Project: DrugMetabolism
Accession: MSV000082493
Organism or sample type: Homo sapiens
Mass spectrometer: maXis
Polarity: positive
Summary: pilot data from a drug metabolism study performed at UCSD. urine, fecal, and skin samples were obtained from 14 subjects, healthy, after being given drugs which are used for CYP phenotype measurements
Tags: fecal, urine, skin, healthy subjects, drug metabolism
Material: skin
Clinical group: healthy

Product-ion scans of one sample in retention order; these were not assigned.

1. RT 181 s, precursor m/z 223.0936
84.0737 0.06
109.0947 0.05
111.0393 0.05
140.0711 0.05
149.0949 0.07
164.0935 0.07
164.9806 0.06
175.0282 0.06
181.0799 0.06
183.0679 0.05
191.0640 0.07
199.9760 0.07
207.1382 0.06
223.0936 1.00

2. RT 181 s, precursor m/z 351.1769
85.0594 0.08
152.1099 0.07
153.0931 0.09
173.0638 0.09
212.1727 0.09
235.0928 0.60
239.0813 0.07
248.0993 0.07
291.1092 0.09
293.1425 0.11
331.1466 0.08
349.1601 0.33
349.2004 0.56
351.1821 1.00

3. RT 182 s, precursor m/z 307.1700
107.0436 0.44
131.0456 0.56
132.0465 0.16
133.0630 0.16
161.0962 0.09
173.0937 0.26
187.1118 0.26
208.0695 0.12
213.1272 0.16
237.1334 0.09
271.1173 0.12
283.0283 0.13
291.1208 0.10
305.1349 1.00

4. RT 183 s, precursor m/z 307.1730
85.0586 0.16
106.8553 0.12
131.0499 0.16
133.0643 0.17
147.0802 0.17
151.0647 0.13
183.0602 0.15
184.0923 0.13
187.1128 0.17
223.0607 0.14
228.1299 0.12
283.0472 0.17
289.1402 0.12
305.1374 1.00

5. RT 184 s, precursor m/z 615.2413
133.0813 0.03
303.1157 0.03
307.1834 0.02
316.1048 0.04
335.0922 0.03
341.2121 0.02
391.2072 0.02
611.3382 0.02
612.2380 0.04
612.3504 0.04
613.2334 0.04
613.3016 0.03
613.3523 0.05
615.2415 1.00

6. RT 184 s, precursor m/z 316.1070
146.0574 0.04
149.0570 1.00
150.0598 0.11
188.0710 0.06
259.0917 0.12
316.1056 0.14

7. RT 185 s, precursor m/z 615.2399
139.0690 0.09
209.0771 0.08
301.1315 0.13
302.1837 0.07
317.1462 0.08
337.1023 0.15
389.1818 0.07
400.1345 0.07
403.1754 0.07
554.1078 0.07
612.3577 0.08
613.2350 0.07
613.3489 0.19
615.2424 1.00

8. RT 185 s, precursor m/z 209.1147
99.0412 0.14
105.0291 0.09
109.0948 0.08
125.1290 0.08
135.0672 0.07
147.1188 0.08
149.0586 0.25
151.1090 0.18
153.0940 0.10
154.0934 0.08
190.0843 0.16
195.1187 0.08
207.1681 0.09
209.1115 1.00

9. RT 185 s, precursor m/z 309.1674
87.0385 0.04
111.0743 0.05
166.0920 0.06
193.1874 0.05
195.0489 0.04
225.1149 0.05
227.0335 0.05
245.0463 0.05
265.1796 0.06
268.0609 0.04
291.1583 0.05
307.1541 0.11
307.2383 0.06
309.1668 1.00

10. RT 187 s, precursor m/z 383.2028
123.0371 0.70
144.0536 0.11
187.1133 0.11
249.1499 0.16
265.1069 0.13
265.1471 0.15
267.1183 0.10
295.0804 0.14
323.0946 0.15
356.1802 0.11
360.0357 0.14
366.1563 0.11
381.2190 0.59
383.2062 1.00

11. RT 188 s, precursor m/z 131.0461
86.1026 0.05
103.0497 0.26
131.0463 1.00

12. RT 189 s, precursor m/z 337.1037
97.0203 0.01
131.0815 0.01
147.1213 0.01
213.0972 0.01
221.1160 0.01
223.0846 0.01
235.0796 0.01
242.1019 0.01
265.1334 0.01
284.1583 0.01
326.1104 0.01
335.1249 0.02
335.1829 0.12
337.1063 1.00

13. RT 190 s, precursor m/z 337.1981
91.0480 0.02
111.0758 0.03
121.0574 0.02
167.0313 0.03
179.1078 0.03
183.0618 0.03
250.9960 0.02
265.1472 0.04
269.0558 0.04
270.1123 0.03
320.2247 0.03
330.9783 0.03
335.1831 0.17
337.1985 1.00

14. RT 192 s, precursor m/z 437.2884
129.0565 0.07
167.0687 0.07
176.0743 0.08
188.9894 0.07
238.1303 0.06
248.1428 0.07
253.1399 0.09
326.1517 0.06
351.8855 0.07
364.1876 0.06
417.2226 0.06
435.2353 1.00
435.2675 0.65
437.2870 0.92

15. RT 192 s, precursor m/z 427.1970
95.0450 0.17
133.0993 0.17
139.1136 0.16
155.1026 0.17
167.0440 0.12
167.1028 0.13
237.1134 0.13
247.0942 0.15
317.1451 0.13
351.2058 0.17
424.2376 0.15
425.2300 0.13
425.2541 0.20
427.1909 1.00

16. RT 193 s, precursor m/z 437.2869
109.1031 0.05
155.0682 0.04
155.1081 0.05
233.1221 0.03
263.1277 0.05
265.0971 0.04
331.1057 0.04
399.1370 0.05
410.0727 0.04
417.2592 0.06
419.2800 0.08
435.2364 0.78
435.2661 0.41
437.2882 1.00

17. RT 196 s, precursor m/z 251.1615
99.0441 0.05
109.0225 0.05
144.0588 0.07
155.1037 0.06
193.0825 0.05
199.1302 0.05
200.0562 0.05
206.0876 0.06
232.9615 0.08
233.2040 0.06
235.1909 0.05
240.0625 0.05
248.1027 0.05
251.1628 1.00

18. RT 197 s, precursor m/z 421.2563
80.0132 0.06
99.0377 0.09
123.0371 0.12
133.1104 0.06
167.1031 0.08
262.1514 0.07
276.1998 0.06
279.1156 0.06
311.1243 0.06
343.1894 0.05
375.1660 0.08
419.2152 0.38
419.2398 0.59
421.2558 1.00

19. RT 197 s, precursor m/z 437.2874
194.1087 0.05
260.1316 0.03
284.1160 0.03
305.1278 0.02
323.1716 0.03
349.1928 0.03
377.1765 0.03
377.2300 0.03
401.1393 0.03
410.2362 0.03
419.2805 0.02
435.2399 0.31
435.2631 0.32
437.2878 1.00

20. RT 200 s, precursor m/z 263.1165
105.0202 0.10
151.0075 0.09
157.0066 0.08
172.9903 0.10
187.1459 0.09
203.0988 0.13
223.1066 0.08
227.0228 0.10
239.8920 0.07
241.0956 0.12
245.1525 0.17
247.1890 0.09
261.1095 1.00
263.1164 0.60

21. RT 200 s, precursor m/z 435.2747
155.0017 0.03
213.1158 0.04
231.1196 0.05
235.0643 0.03
261.1101 0.04
301.1029 0.05
310.1255 0.03
317.1672 0.03
335.1833 0.05
373.6805 0.03
383.2081 0.03
433.0292 0.03
433.2502 0.27
435.2720 1.00

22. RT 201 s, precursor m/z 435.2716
123.0405 0.03
133.0970 0.04
167.0195 0.03
179.0739 0.03
227.1226 0.04
251.1211 0.03
319.1545 0.03
333.1642 0.03
376.2135 0.04
417.2741 0.03
419.2749 0.05
433.2233 0.15
433.2540 0.19
435.2727 1.00

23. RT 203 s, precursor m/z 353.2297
125.0925 0.02
179.1024 0.02
183.1025 0.02
217.0759 0.02
233.1148 0.02
235.1632 0.02
244.0941 0.02
251.1599 0.02
258.1054 0.02
286.1305 0.01
313.0992 0.02
350.2044 0.02
351.2137 0.11
353.2296 1.00

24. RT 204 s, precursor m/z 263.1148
261.1094 1.00
263.1142 0.23

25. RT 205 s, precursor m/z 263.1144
261.1089 1.00
263.1165 0.36

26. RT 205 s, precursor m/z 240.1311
105.0292 0.25
117.0874 0.11
163.0732 1.00
164.0766 0.07

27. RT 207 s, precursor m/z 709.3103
195.0729 0.08
227.0663 0.10
263.1697 0.08
337.0928 0.09
357.1675 0.08
365.1324 0.26
365.1873 0.08
471.1906 1.00
472.1905 0.18
475.2026 0.13
482.2544 0.07
598.9407 0.11
707.2822 0.07
707.3306 0.10

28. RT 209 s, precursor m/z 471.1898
180.8133 0.08
245.0766 0.11
245.1370 0.10
259.0935 0.34
261.1071 0.41
262.1123 0.08
262.1459 0.10
263.1302 0.11
301.0951 0.15
320.1025 0.08
435.2800 0.08
447.2509 0.08
468.2647 0.14
471.1901 1.00

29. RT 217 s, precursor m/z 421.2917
122.0404 0.06
149.0552 0.05
153.0918 0.06
162.0782 0.05
205.0810 0.06
231.1886 0.05
235.1058 0.07
237.1059 0.06
249.9186 0.05
287.1465 0.06
347.2408 0.05
419.2372 0.48
419.2720 0.51
421.2934 1.00

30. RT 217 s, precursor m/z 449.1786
123.0384 0.05
133.0614 0.18
193.1172 0.06
241.1463 0.06
245.1398 0.04
309.1662 0.06
333.0883 0.09
351.2067 0.04
429.2475 0.09
446.2421 0.06
446.3120 0.04
447.2408 0.08
447.2762 0.10
449.1790 1.00
